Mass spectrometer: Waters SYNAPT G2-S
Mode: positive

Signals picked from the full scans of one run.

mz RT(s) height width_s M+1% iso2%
332.332 763 3.9e2 88 - -
420.888 763 3.3e2 55 - -
429.241 763 2.4e2 24 - -
104.071 763 2.4e2 28 - -
689.525 763 2.1e2 36 - -
375.254 763 2.0e2 36 - -
180.068 763 2.0e2 28 - -
422.233 763 1.9e2 48 - -
228.231 763 1.6e2 36 - -
399.177 766 3.7e2 23 - -
359.202 766 2.9e2 44 - -
305.154 766 2.6e2 52 - -
271.115 766 2.2e2 32 - -
307.152 766 2.1e2 40 - -
214.149 766 2.1e2 32 - -
309.168 766 2.0e2 20 - -
363.250 766 1.8e2 23 - -
405.172 766 1.6e2 31 - -
311.221 766 1.6e2 44 - -
244.844 766 1.2e2 31 - -
663.452 770 9.5e2 15 - -
372.165 770 5.5e2 35 - -
251.126 770 5.3e2 98 - -
771.607 770 4.8e2 43 - -
269.136 770 3.7e2 36 - -
280.097 770 1.9e2 23 - -
152.108 770 1.8e2 71 - -
231.137 770 1.8e2 23 - -
399.248 770 1.8e2 47 - -
745.593 774 5.3e2 31 41 -
193.132 774 4.8e2 39 - -
686.206 774 2.6e2 31 - -
184.111 774 2.0e2 20 - -
127.087 774 1.6e2 20 - -
536.162 774 1.6e2 28 - -
125.091 778 8.4e2 59 - -
111.092 778 6.5e2 210 - -
199.094 778 3.9e2 20 - -
147.092 778 2.6e2 127 - -
299.184 778 2.5e2 36 - -
175.084 778 2.4e2 20 - -
150.093 778 2.3e2 36 - -
727.504 778 2.2e2 20 - -
123.101 778 1.4e2 20 - -
136.112 783 8.3e2 111 - -
273.094 783 4.2e2 75 - -
313.163 783 3.8e2 94 - -
257.100 783 3.1e2 36 - -
251.163 783 1.5e2 23 - -
221.161 786 3.4e2 28 - -
166.108 786 2.9e2 52 - -
577.517 786 2.5e2 24 - -
200.237 786 2.3e2 28 - -
338.108 786 2.2e2 99 - -
107.967 791 1.9e3 41 - -
339.157 791 1.6e3 15 - -
128.144 791 1.3e3 20 - -
233.078 791 7.7e2 166 - -
289.153 791 7.2e2 51 - -
102.128 791 6.5e2 15 - -
830.715 791 6.2e2 20 52 -
317.120 791 5.0e2 59 - -
150.104 791 4.7e2 23 - -
337.234 791 4.1e2 23 - -
488.867 791 4.1e2 28 - -
255.122 791 4.1e2 31 - -
307.189 791 4.1e2 59 - -
139.087 791 3.4e2 16 - -
299.111 791 2.4e2 71 - -
612.182 791 2.3e2 35 - -
443.204 794 2.1e3 12 - -
213.111 794 1.6e3 23 - -
437.874 794 1.0e3 12 - -
165.114 794 9.4e2 28 - -
301.162 794 7.8e2 241 - -
355.282 794 7.2e2 15 - -
187.094 794 7.0e2 98 - -
178.123 794 5.8e2 33 - -
573.848 794 5.1e2 12 - -
311.929 794 5.0e2 15 - -
164.119 794 4.5e2 67 - -
201.111 794 4.4e2 31 - -
439.870 794 4.2e2 15 - -
206.895 794 3.8e2 23 - -
287.147 794 3.3e2 15 - -
233.913 794 2.2e2 71 - -
232.897 798 2.2e3 15 - -
148.087 798 1.7e3 23 - -
189.113 798 9.4e2 28 - -
231.122 798 8.5e2 16 - -
226.158 798 3.0e2 33 - -
247.166 802 1.9e3 12 - -
144.982 802 8.3e2 56 - -
146.980 802 8.0e2 17 - -
149.953 806 1.3e3 28 - -
156.890 806 1.1e3 16 - -
105.954 806 9.8e2 28 - -
133.064 806 9.6e2 28 - -
134.942 806 8.9e2 23 - -
197.917 806 6.6e2 16 - -
